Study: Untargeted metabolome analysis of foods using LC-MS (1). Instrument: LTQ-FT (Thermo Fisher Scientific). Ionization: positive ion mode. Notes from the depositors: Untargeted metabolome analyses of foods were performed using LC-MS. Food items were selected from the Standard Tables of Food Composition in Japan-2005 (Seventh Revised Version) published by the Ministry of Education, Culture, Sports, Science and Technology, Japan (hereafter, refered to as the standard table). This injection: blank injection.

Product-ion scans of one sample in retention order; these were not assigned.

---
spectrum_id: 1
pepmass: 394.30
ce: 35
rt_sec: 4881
Mz: [194.97, 216.97, 229.19, 233.64, 243.26, 257.07, 270.82, 341.47, 344.60, 348.23, 349.23, 350.79, 368.13, 385.24]
ab: [10, 18, 21, 14, 64, 35, 16, 100, 25, 17, 32, 72, 37, 36]

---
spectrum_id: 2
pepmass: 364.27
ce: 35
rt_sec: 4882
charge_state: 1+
Mz: [108.79, 110.82, 113.03, 118.93, 122.99, 151.27, 152.91, 161.25, 173.14, 207.18, 230.89, 293.81, 323.14, 328.87, 333.13, 345.94, 346.80, 355.48]
ab: [16, 10, 8, 45, 29, 7, 28, 8, 25, 12, 24, 14, 19, 8, 13, 98, 30, 100]

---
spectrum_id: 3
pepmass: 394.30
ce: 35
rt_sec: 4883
Mz: [185.13, 271.46, 278.56, 300.04, 307.19, 308.95, 356.36, 358.61, 364.64, 377.30]
ab: [18, 23, 29, 6, 7, 35, 30, 46, 19, 100]

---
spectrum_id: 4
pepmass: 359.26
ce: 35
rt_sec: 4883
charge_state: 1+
Mz: [175.20, 179.10, 209.07, 213.36, 234.50, 235.33, 251.41, 252.47, 253.26, 265.27, 293.26, 311.00, 315.44, 324.60, 329.12, 341.59, 342.46, 343.37]
ab: [4, 6, 5, 4, 8, 8, 9, 5, 5, 6, 11, 12, 4, 6, 9, 100, 49, 6]

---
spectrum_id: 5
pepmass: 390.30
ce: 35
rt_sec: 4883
Mz: [181.35, 273.50, 295.51, 323.25, 341.41, 355.22, 359.16, 373.54]
ab: [5, 5, 3, 5, 100, 14, 18, 3]

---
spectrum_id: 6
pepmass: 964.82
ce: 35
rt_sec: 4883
Mz: [353.76, 461.88, 567.20, 594.53, 679.56, 869.24, 920.48, 928.57, 931.84, 965.02]
ab: [100, 23, 16, 39, 43, 22, 23, 10, 47, 16]

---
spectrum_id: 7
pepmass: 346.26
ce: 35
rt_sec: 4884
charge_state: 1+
Mz: [112.98, 132.97, 163.21, 190.78, 196.92, 215.04, 223.38, 251.41, 275.25, 279.38, 293.42, 309.27, 311.17, 328.38, 329.16]
ab: [50, 11, 100, 24, 14, 21, 11, 7, 12, 50, 72, 9, 33, 7, 57]

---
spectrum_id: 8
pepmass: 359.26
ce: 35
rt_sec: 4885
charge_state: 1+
Mz: [120.83, 151.25, 177.23, 179.33, 183.19, 195.34, 207.10, 243.09, 246.03, 247.32, 251.06, 275.22, 293.12, 310.89, 311.59, 341.52, 342.34, 343.22]
ab: [19, 14, 10, 12, 11, 9, 8, 12, 12, 8, 22, 42, 14, 41, 9, 49, 100, 7]

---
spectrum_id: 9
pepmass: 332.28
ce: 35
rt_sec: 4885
Mz: [113.08, 132.89, 137.00, 150.12, 169.98, 183.12, 210.93, 237.06, 237.93, 240.68, 251.23, 268.17, 272.32, 283.02, 287.10, 301.32, 314.13, 315.23]
ab: [25, 36, 30, 16, 44, 44, 42, 34, 14, 24, 27, 16, 26, 16, 29, 20, 72, 100]

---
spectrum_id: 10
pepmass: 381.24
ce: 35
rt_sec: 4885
Mz: [158.06, 178.16, 263.22, 282.89, 293.42, 300.27, 307.00, 321.20, 322.97, 335.51, 340.14, 362.26, 363.26, 364.20, 372.54, 381.43]
ab: [2, 3, 5, 3, 2, 2, 3, 4, 9, 6, 2, 4, 100, 5, 9, 3]

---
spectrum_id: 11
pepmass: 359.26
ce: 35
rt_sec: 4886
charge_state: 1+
Mz: [251.22, 265.12, 310.19, 314.00, 314.73, 340.57, 341.33, 342.09]
ab: [14, 9, 4, 4, 5, 100, 69, 2]

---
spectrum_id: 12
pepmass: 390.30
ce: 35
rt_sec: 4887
Mz: [341.36, 345.40, 355.12, 359.09, 373.51]
ab: [100, 2, 3, 9, 2]

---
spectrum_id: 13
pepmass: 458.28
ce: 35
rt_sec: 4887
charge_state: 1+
Mz: [206.76, 255.13, 257.39, 388.33, 412.28, 440.69]
ab: [27, 30, 79, 16, 65, 100]

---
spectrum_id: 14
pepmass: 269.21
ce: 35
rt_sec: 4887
Mz: [89.37, 90.62, 109.07, 120.81, 136.77, 145.04, 149.17, 155.03, 168.85, 172.92, 190.99, 195.11, 201.12, 209.32, 225.25, 227.02, 251.23, 255.05]
ab: [4, 7, 3, 6, 3, 8, 4, 4, 10, 3, 6, 9, 4, 16, 8, 3, 100, 4]

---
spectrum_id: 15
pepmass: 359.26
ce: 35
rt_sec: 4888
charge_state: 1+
Mz: [117.11, 120.95, 166.85, 173.10, 245.14, 247.00, 251.20, 259.61, 260.90, 265.09, 291.30, 323.37, 340.58, 341.40]
ab: [3, 3, 6, 6, 5, 4, 8, 2, 3, 4, 3, 5, 48, 100]

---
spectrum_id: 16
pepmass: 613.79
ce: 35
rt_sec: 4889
Mz: [221.26, 309.08, 388.42, 403.23, 473.25, 498.64, 509.71, 524.93, 554.03, 568.22, 595.11, 596.07, 597.67]
ab: [78, 53, 39, 83, 32, 53, 84, 100, 30, 83, 35, 38, 39]

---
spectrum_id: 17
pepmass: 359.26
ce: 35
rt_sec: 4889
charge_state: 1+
Mz: [163.99, 177.08, 195.14, 201.13, 217.17, 223.15, 224.93, 235.14, 251.30, 252.24, 253.28, 275.31, 311.05, 325.45, 329.19, 341.48, 342.28, 343.11]
ab: [5, 12, 5, 5, 6, 12, 11, 5, 4, 8, 9, 27, 21, 7, 6, 32, 100, 23]

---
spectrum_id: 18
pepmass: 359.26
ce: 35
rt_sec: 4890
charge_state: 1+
Mz: [247.53, 251.23, 265.11, 314.08, 315.33, 323.18, 328.28, 340.47, 341.40]
ab: [5, 6, 6, 3, 4, 5, 4, 47, 100]

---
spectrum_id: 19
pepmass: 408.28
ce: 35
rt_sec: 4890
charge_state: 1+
Mz: [136.94, 142.20, 155.03, 187.05, 192.18, 209.34, 230.54, 278.75, 279.53, 305.38, 313.19, 333.88, 344.95, 365.38, 372.07, 391.48]
ab: [49, 21, 32, 87, 48, 30, 56, 30, 36, 63, 36, 27, 94, 43, 100, 72]

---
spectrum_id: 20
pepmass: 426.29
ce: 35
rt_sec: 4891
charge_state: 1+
Mz: [236.02, 240.05, 245.29, 256.15, 281.25, 283.47, 333.21, 385.77, 390.30, 408.63]
ab: [12, 5, 12, 18, 34, 5, 7, 10, 12, 100]

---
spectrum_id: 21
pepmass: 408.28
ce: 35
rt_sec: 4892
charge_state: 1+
Mz: [159.14, 161.10, 173.21, 200.97, 224.84, 241.36, 255.19, 337.44, 341.31, 353.79, 355.38, 358.96, 366.37, 373.37, 376.75, 390.37, 391.20]
ab: [7, 3, 5, 22, 4, 12, 8, 22, 6, 12, 4, 47, 7, 15, 10, 100, 7]

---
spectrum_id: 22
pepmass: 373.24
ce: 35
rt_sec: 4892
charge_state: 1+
Mz: [130.83, 147.14, 156.97, 173.03, 211.06, 228.01, 245.17, 265.33, 279.17, 281.21, 299.20, 311.39, 327.29, 331.50, 337.22, 355.32, 363.95, 364.78]
ab: [7, 9, 7, 11, 13, 7, 5, 7, 16, 5, 6, 6, 5, 6, 8, 100, 5, 7]

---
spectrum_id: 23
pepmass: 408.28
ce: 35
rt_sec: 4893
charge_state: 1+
Mz: [155.19, 159.08, 198.96, 312.20, 313.36, 317.87, 323.31, 337.34, 341.20, 359.11, 363.33, 390.48, 391.30]
ab: [10, 15, 18, 10, 67, 37, 46, 21, 98, 14, 11, 100, 29]

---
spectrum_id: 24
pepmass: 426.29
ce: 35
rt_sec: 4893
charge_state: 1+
Mz: [146.98, 189.09, 285.46, 333.37, 369.26, 385.08, 407.81, 408.47]
ab: [34, 28, 65, 77, 95, 17, 37, 100]

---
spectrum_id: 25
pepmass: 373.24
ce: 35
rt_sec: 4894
Mz: [169.06, 171.03, 173.18, 195.06, 239.59, 243.01, 245.08, 265.10, 267.19, 279.12, 281.21, 332.06, 337.19, 345.42, 355.22, 356.31, 359.15, 363.87]
ab: [5, 6, 9, 5, 12, 7, 6, 19, 8, 39, 20, 8, 17, 6, 100, 7, 5, 9]

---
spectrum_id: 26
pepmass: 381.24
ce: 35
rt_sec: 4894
Mz: [127.36, 206.87, 215.24, 248.50, 255.18, 257.32, 266.96, 315.42, 363.22]
ab: [6, 4, 11, 6, 10, 6, 11, 16, 100]

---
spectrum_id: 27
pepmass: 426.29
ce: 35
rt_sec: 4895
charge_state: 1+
Mz: [216.79, 281.61, 340.93, 342.96, 367.48, 377.09, 380.49, 408.14]
ab: [14, 19, 84, 14, 27, 14, 25, 100]

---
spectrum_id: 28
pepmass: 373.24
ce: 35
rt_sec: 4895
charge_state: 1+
Mz: [154.89, 159.07, 161.09, 172.91, 175.21, 183.19, 184.77, 211.12, 225.09, 264.76, 279.29, 281.31, 283.17, 292.57, 296.33, 320.59, 343.99, 355.18]
ab: [5, 4, 4, 20, 10, 6, 3, 9, 6, 4, 21, 5, 9, 11, 5, 6, 4, 100]

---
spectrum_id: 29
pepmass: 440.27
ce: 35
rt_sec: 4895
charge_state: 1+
Mz: [134.74, 163.00, 188.82, 217.17, 225.12, 277.17, 338.81, 422.27]
ab: [8, 5, 10, 14, 6, 9, 22, 100]

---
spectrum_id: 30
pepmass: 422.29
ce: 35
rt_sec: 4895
Mz: [142.74, 190.82, 199.13, 235.14, 241.35, 265.21, 281.46, 319.27, 334.28, 336.85, 351.32, 355.24, 369.08, 373.32, 386.68, 391.21, 404.30, 405.17]
ab: [13, 10, 9, 10, 9, 32, 9, 8, 10, 13, 13, 15, 10, 32, 8, 33, 100, 27]

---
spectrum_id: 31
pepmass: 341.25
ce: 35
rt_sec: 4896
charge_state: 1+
Mz: [120.92, 136.25, 146.95, 151.93, 175.29, 187.15, 244.46, 248.31, 263.28, 268.90, 274.91, 293.21, 306.66, 311.11, 324.35, 325.95]
ab: [2, 4, 4, 3, 5, 2, 4, 6, 2, 4, 2, 17, 7, 3, 100, 6]

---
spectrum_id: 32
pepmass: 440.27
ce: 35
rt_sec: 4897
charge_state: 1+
Mz: [179.96, 187.04, 229.17, 243.21, 297.21, 339.20, 379.22, 412.09, 422.27, 423.15]
ab: [16, 34, 11, 80, 12, 8, 17, 12, 100, 47]

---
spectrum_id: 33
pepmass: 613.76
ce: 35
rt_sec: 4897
Mz: [353.57, 397.08, 517.86, 552.23, 554.47, 595.96, 596.63, 599.41]
ab: [6, 14, 11, 7, 37, 100, 7, 13]

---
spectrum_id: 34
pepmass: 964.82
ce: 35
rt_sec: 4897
Mz: [905.49]
ab: [100]

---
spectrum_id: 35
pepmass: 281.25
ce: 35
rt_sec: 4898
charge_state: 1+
Mz: [92.91, 95.11, 107.25, 110.83, 149.09, 163.15, 175.25, 183.04, 204.86, 211.02, 213.24, 225.12, 237.09, 239.21, 240.62, 241.98, 247.27, 265.22]
ab: [4, 3, 4, 3, 6, 3, 3, 3, 4, 4, 15, 4, 3, 8, 9, 4, 31, 100]

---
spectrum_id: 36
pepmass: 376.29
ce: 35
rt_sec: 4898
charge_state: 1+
Mz: [146.99, 223.19, 229.07, 251.43, 267.22, 280.30, 285.38, 288.19, 304.52, 327.07, 334.95, 341.22, 348.61, 349.80, 357.47, 358.47, 359.28, 367.30]
ab: [3, 3, 3, 7, 16, 5, 10, 10, 13, 19, 5, 100, 7, 5, 47, 74, 60, 12]

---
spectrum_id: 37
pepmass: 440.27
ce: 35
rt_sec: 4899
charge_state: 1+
Mz: [143.40, 148.95, 164.88, 175.43, 225.15, 226.23, 259.27, 261.14, 278.04, 301.54, 321.19, 334.93, 339.25, 353.43, 373.84, 386.93, 399.05, 422.47]
ab: [26, 19, 21, 22, 12, 20, 28, 19, 12, 20, 89, 31, 25, 16, 100, 18, 32, 25]

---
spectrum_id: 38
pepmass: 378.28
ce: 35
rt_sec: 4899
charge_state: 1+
Mz: [100.01, 137.03, 143.04, 144.85, 152.94, 158.94, 168.92, 195.08, 196.16, 288.58, 290.38, 334.15, 334.99, 337.11, 342.55, 357.17, 360.25, 361.19]
ab: [10, 11, 21, 20, 18, 15, 16, 9, 19, 10, 21, 11, 13, 13, 38, 15, 94, 100]

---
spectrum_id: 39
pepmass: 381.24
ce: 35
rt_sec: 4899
Mz: [193.22, 255.37, 293.18, 319.05, 340.15, 363.18, 364.36]
ab: [7, 16, 5, 10, 13, 100, 9]

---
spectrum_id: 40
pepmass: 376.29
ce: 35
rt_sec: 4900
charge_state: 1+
Mz: [154.98, 164.14, 169.10, 197.03, 205.06, 209.06, 211.45, 230.14, 308.39, 319.32, 326.84, 339.36, 340.49, 341.43, 359.13]
ab: [17, 7, 6, 14, 19, 4, 10, 31, 10, 24, 23, 5, 11, 100, 78]

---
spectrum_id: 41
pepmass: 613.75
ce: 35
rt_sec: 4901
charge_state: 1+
Mz: [595.20, 596.45]
ab: [100, 46]

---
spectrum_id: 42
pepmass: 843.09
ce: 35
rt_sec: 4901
Mz: [310.01, 345.00, 426.03, 723.81, 732.91, 816.50, 825.43, 843.09]
ab: [7, 19, 24, 16, 17, 100, 85, 17]

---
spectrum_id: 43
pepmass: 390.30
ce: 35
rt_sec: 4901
Mz: [241.16, 341.36, 355.14, 358.90, 373.14]
ab: [2, 100, 8, 8, 4]

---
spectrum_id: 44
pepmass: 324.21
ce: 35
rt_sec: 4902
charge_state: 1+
Mz: [211.93, 268.16]
ab: [3, 100]

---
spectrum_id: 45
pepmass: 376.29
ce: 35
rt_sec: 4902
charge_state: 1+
Mz: [225.05, 246.99, 249.80, 255.42, 272.22, 279.19, 281.12, 297.32, 323.27, 327.25, 339.93, 340.70, 341.34, 344.87, 356.61, 358.01, 358.73, 359.38]
ab: [6, 5, 19, 7, 5, 9, 18, 18, 5, 44, 7, 6, 100, 11, 8, 62, 62, 28]

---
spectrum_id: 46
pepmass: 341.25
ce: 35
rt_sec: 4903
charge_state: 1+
Mz: [170.91, 307.44, 325.20]
ab: [3, 5, 100]

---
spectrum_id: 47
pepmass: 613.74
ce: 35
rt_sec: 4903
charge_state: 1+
Mz: [183.14, 367.17, 420.92, 430.15, 481.04, 537.45, 569.19, 578.20, 595.45, 596.39]
ab: [16, 16, 32, 100, 26, 18, 15, 16, 54, 78]

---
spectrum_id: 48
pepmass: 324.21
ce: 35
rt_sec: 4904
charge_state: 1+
Mz: [268.25]
ab: [100]

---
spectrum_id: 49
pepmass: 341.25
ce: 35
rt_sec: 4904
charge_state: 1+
Mz: [157.03, 164.49, 272.86, 276.16, 294.19, 307.19, 325.34]
ab: [4, 3, 2, 3, 3, 11, 100]

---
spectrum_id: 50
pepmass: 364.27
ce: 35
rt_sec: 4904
Mz: [121.01, 125.03, 147.12, 151.32, 166.73, 236.87, 295.02, 315.44, 320.80, 328.08, 329.20, 343.68, 346.27, 347.17, 355.37]
ab: [21, 10, 45, 33, 8, 11, 34, 23, 75, 77, 100, 39, 83, 13, 78]

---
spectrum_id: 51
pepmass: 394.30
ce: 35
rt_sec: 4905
Mz: [256.00, 317.26, 341.42, 357.79, 359.39]
ab: [55, 38, 93, 100, 65]

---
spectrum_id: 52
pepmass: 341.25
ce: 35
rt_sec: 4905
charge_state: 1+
Mz: [123.13, 135.02, 177.13, 231.16, 247.30, 305.37, 323.33]
ab: [2, 2, 2, 4, 7, 4, 100]

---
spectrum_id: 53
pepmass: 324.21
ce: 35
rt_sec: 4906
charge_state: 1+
Mz: [212.10, 268.22, 306.27]
ab: [4, 100, 2]

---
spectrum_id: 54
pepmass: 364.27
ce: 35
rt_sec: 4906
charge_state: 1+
Mz: [99.82, 118.92, 125.17, 139.09, 150.84, 194.06, 201.37, 205.17, 220.13, 289.06, 294.36, 297.33, 299.34, 323.47, 328.61, 334.15, 346.21, 347.23]
ab: [24, 30, 33, 23, 8, 6, 26, 7, 15, 14, 10, 20, 33, 19, 15, 7, 100, 41]

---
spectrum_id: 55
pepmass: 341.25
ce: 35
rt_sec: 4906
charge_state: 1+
Mz: [225.33, 249.21, 301.24, 307.35, 314.15, 325.38]
ab: [3, 4, 3, 6, 2, 100]

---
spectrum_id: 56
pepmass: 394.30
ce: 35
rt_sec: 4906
Mz: [132.68, 210.22, 229.02, 252.97, 264.00, 271.33, 309.80, 322.50, 341.43, 353.14, 359.48, 360.29, 366.42, 376.30]
ab: [16, 24, 13, 37, 7, 21, 5, 10, 46, 10, 24, 14, 17, 100]

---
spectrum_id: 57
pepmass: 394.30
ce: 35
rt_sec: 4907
Mz: [184.92, 218.80, 229.08, 243.35, 252.89, 263.02, 282.44, 285.16, 287.33, 306.07, 328.58, 341.27, 344.21, 345.32, 347.97, 358.75, 376.21, 377.44]
ab: [6, 22, 52, 52, 16, 38, 32, 12, 9, 12, 11, 100, 31, 12, 15, 11, 35, 60]

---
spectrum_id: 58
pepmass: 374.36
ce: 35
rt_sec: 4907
Mz: [121.74, 201.01, 232.08, 232.89, 237.17, 265.37, 280.34, 282.33, 326.47, 331.42, 339.26, 342.91, 356.48]
ab: [3, 4, 4, 5, 2, 12, 4, 5, 100, 2, 6, 9, 63]

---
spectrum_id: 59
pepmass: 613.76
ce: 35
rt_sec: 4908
Mz: [209.03, 316.77, 339.11, 363.28, 473.23, 519.31, 553.33, 568.73, 577.59, 595.83, 596.66]
ab: [19, 35, 22, 67, 62, 33, 21, 34, 46, 100, 25]

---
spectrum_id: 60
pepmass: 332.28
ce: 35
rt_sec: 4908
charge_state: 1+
Mz: [109.05, 223.06, 279.26, 291.10, 301.00, 309.72]
ab: [11, 47, 31, 13, 12, 100]

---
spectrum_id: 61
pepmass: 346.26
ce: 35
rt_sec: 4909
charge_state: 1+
Mz: [127.17, 167.42, 175.11, 176.75, 199.19, 211.02, 213.36, 225.48, 288.10, 310.79, 328.27, 329.00]
ab: [13, 19, 35, 54, 8, 11, 19, 22, 28, 85, 100, 14]

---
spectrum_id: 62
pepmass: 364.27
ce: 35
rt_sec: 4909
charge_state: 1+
Mz: [109.04, 134.07, 139.00, 143.04, 165.97, 177.19, 219.16, 223.46, 251.20, 314.90, 318.94, 320.41, 328.19, 328.92, 333.43, 346.24, 347.34, 355.42]
ab: [14, 16, 10, 16, 13, 22, 25, 21, 34, 11, 11, 10, 30, 25, 35, 100, 51, 45]

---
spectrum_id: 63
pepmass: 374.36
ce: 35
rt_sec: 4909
Mz: [112.83, 158.35, 217.07, 265.31, 266.40, 285.08, 289.39, 294.53, 325.07, 326.47, 336.20, 338.28, 339.18, 356.41, 357.17, 357.80, 365.46]
ab: [4, 3, 6, 3, 4, 4, 3, 5, 2, 100, 2, 10, 4, 64, 6, 2, 5]

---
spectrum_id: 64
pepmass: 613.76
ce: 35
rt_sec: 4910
Mz: [271.17, 361.48, 397.18, 399.44, 407.52, 411.72, 455.20, 478.72, 567.34, 581.66, 584.98, 595.34, 596.21, 604.91]
ab: [7, 29, 19, 30, 19, 37, 18, 12, 13, 7, 16, 38, 100, 27]

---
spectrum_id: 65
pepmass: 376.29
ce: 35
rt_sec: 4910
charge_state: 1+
Mz: [113.00, 143.13, 144.95, 149.43, 169.01, 185.19, 193.22, 216.19, 217.04, 225.30, 241.29, 244.71, 277.33, 331.91, 343.13, 347.06, 360.39, 361.31]
ab: [25, 12, 19, 8, 18, 19, 10, 28, 18, 12, 18, 13, 30, 18, 83, 32, 100, 55]

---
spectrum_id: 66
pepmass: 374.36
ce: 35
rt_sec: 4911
Mz: [117.85, 122.29, 155.88, 185.14, 229.12, 253.18, 271.27, 294.37, 324.34, 325.13, 326.49, 329.32, 346.25, 356.38, 357.43]
ab: [3, 5, 2, 5, 3, 3, 3, 2, 2, 2, 100, 6, 3, 57, 12]

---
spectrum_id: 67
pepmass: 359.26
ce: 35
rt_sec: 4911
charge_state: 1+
Mz: [117.99, 121.19, 235.39, 249.21, 251.24, 261.23, 265.24, 266.37, 269.05, 271.00, 275.22, 310.98, 324.63, 329.13, 341.57, 342.26, 343.07, 350.75]
ab: [21, 17, 29, 18, 35, 25, 24, 39, 19, 20, 18, 22, 22, 26, 53, 100, 40, 21]

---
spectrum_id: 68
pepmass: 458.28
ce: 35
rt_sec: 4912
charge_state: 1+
Mz: [186.96, 239.20, 257.26, 314.83, 330.08, 345.24, 367.61, 395.20, 399.34, 400.19, 402.31, 412.22, 417.39, 427.24, 430.24, 439.22, 440.44, 441.31]
ab: [88, 34, 55, 30, 35, 81, 39, 35, 69, 39, 56, 67, 100, 33, 30, 94, 82, 90]

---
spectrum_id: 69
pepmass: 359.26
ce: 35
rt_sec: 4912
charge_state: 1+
Mz: [197.38, 251.22, 254.72, 265.36, 281.20, 313.05, 323.77, 340.67, 341.29, 342.14]
ab: [3, 23, 3, 8, 5, 2, 3, 17, 100, 5]

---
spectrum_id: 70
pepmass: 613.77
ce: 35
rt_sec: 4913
Mz: [223.12, 253.11, 269.14, 309.15, 353.37, 422.44, 486.83, 534.37, 555.35, 593.56, 596.27]
ab: [13, 15, 12, 6, 4, 3, 15, 8, 7, 10, 100]

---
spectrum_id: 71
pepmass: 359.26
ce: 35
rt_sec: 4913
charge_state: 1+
Mz: [121.17, 150.93, 179.09, 195.30, 212.59, 235.39, 241.19, 247.19, 251.87, 275.36, 293.31, 307.34, 311.13, 325.17, 328.82, 341.65, 342.27, 343.13]
ab: [9, 13, 21, 10, 7, 6, 6, 6, 18, 22, 16, 14, 16, 15, 12, 29, 100, 17]

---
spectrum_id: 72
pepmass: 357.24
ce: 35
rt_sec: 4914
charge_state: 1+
Mz: [122.95, 148.02, 214.37, 233.17, 247.40, 251.24, 265.08, 267.51, 315.09, 323.36, 324.78, 328.16, 341.07, 341.76]
ab: [2, 3, 8, 4, 6, 41, 10, 5, 5, 7, 2, 5, 100, 2]

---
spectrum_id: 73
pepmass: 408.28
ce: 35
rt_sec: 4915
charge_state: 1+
Mz: [127.07, 143.22, 144.95, 175.05, 218.80, 265.40, 323.13, 334.12, 341.45, 359.22, 363.90, 372.38, 373.21, 390.49]
ab: [9, 19, 24, 10, 17, 40, 18, 35, 36, 19, 34, 71, 24, 100]

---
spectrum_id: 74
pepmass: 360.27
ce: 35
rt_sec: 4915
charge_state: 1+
Mz: [150.98, 169.07, 195.07, 197.05, 235.21, 251.17, 252.45, 267.15, 293.34, 297.01, 310.96, 313.24, 324.33, 329.15, 339.03, 341.56, 342.26, 343.04]
ab: [11, 16, 12, 12, 11, 16, 12, 9, 23, 11, 28, 10, 9, 18, 30, 18, 100, 33]
